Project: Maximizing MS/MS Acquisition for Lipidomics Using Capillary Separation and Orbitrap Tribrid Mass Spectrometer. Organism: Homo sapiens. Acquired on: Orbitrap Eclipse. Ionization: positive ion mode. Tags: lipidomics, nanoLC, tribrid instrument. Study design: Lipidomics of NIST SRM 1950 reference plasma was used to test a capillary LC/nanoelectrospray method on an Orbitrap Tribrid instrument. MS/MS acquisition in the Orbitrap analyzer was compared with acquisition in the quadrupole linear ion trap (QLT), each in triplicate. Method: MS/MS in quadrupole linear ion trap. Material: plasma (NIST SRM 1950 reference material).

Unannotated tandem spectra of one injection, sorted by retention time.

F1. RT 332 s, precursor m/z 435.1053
80.9841 23
90.9100 9
98.9260 40
102.0621 54
163.9760 100
170.9400 8
184.1020 8
202.1071 54
208.9800 8
210.7670 9
230.7830 11
231.1080 8
234.1951 13
284.1230 18
284.8600 19
298.8900 22
311.9920 45
334.7570 45
335.3200 30
367.0510 13
384.7600 26
385.3280 18

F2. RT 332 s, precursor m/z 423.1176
83.9631 5
90.9500 25
158.9021 20
168.9511 4
170.9140 4
184.1470 6
218.8731 27
226.8130 20
234.9821 5
246.8201 5
256.9600 8
281.8700 5
282.2950 6
285.1360 5
286.8651 20
296.9880 4
300.0760 100
302.8151 9
304.8160 5
308.8371 6
322.8120 3
354.9410 10

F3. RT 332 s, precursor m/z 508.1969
90.9670 4
226.0350 41
243.2561 8
243.9910 100
244.9610 4
261.8210 3
262.2180 8
285.1991 4
337.2690 3
367.1320 21
381.8690 3
490.1560 6

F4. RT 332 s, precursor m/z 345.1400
80.9541 15
83.0150 15
88.0330 15
91.0311 17
98.9861 99
113.0920 14
117.0390 15
123.1131 16
124.9731 44
142.0520 67
143.0030 26
161.0470 20
164.1230 42
168.9990 75
184.1130 82
207.0750 39
222.0580 15
224.1140 40
225.0720 100
228.9261 13
245.8680 19
331.0580 14

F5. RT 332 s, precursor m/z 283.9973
54.9200 17
55.9380 4
88.0490 51
89.0680 24
123.0880 3
142.1371 100
143.1120 95

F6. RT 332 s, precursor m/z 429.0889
56.9711 11
71.0530 18
72.0061 4
81.0070 5
97.1060 5
121.0600 12
122.0711 6
139.1550 24
140.0791 10
149.0420 5
166.9010 5
185.1091 16
186.0710 13
203.1371 100
204.0760 60
215.0600 7
240.9830 12
286.8590 4
287.1750 5
291.8390 3
359.7921 3

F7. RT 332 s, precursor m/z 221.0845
56.9590 5
72.9410 36
73.9301 3
74.9641 14
81.0181 3
88.9730 3
90.9990 38
92.0541 5
93.0350 17
100.0431 8
107.1411 5
121.0161 4
148.9650 100
163.1250 5
176.9991 7
178.9901 9
205.0910 52
208.9870 16

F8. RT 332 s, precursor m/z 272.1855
57.0640 5
58.0301 51
71.0270 4
81.0160 13
88.0410 5
98.9780 8
102.0880 7
111.0360 5
115.0211 7
135.0660 4
140.1481 6
144.9751 6
153.0420 5
164.1170 100
190.0870 5
202.1360 5
202.9981 4
213.1071 6
216.0511 4
226.0331 3
229.9911 4

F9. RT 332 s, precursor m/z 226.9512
54.9910 67
72.9800 12
83.0930 32
84.9420 7
90.9761 100

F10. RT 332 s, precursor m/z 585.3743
80.9291 3
102.0940 78
127.9830 4
166.1171 5
184.2231 46
202.0470 52
228.0280 5
283.7980 6
284.1971 100
285.1860 8
298.0410 4
302.1620 14
328.2931 5
385.2921 44
402.2010 13
411.4211 4
423.1970 3
445.2231 4
467.2570 19
485.3101 32
485.7830 4
518.8130 3

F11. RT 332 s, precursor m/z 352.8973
80.9020 75
82.9070 4
90.9361 100
98.9830 7
102.0410 9
123.0981 4
143.1790 4
158.8931 35
164.1681 3
192.9740 3
202.2520 4
211.9440 3
215.1800 5
216.8820 16
242.9510 7
245.2761 4
265.0701 5
285.1011 17
294.9310 4
302.8010 8
303.1460 4
306.8070 5

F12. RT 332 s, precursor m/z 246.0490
54.9621 20
62.0181 18
69.0010 47
73.0020 25
82.9601 15
84.0540 73
99.1180 58
101.0310 55
102.1080 100
111.0270 13
115.0630 76
145.0080 41
146.1260 28
161.9320 26
163.9411 77
189.0240 49
202.1160 24
203.9460 70
204.9890 45
218.0370 18
221.8840 27
222.9991 47
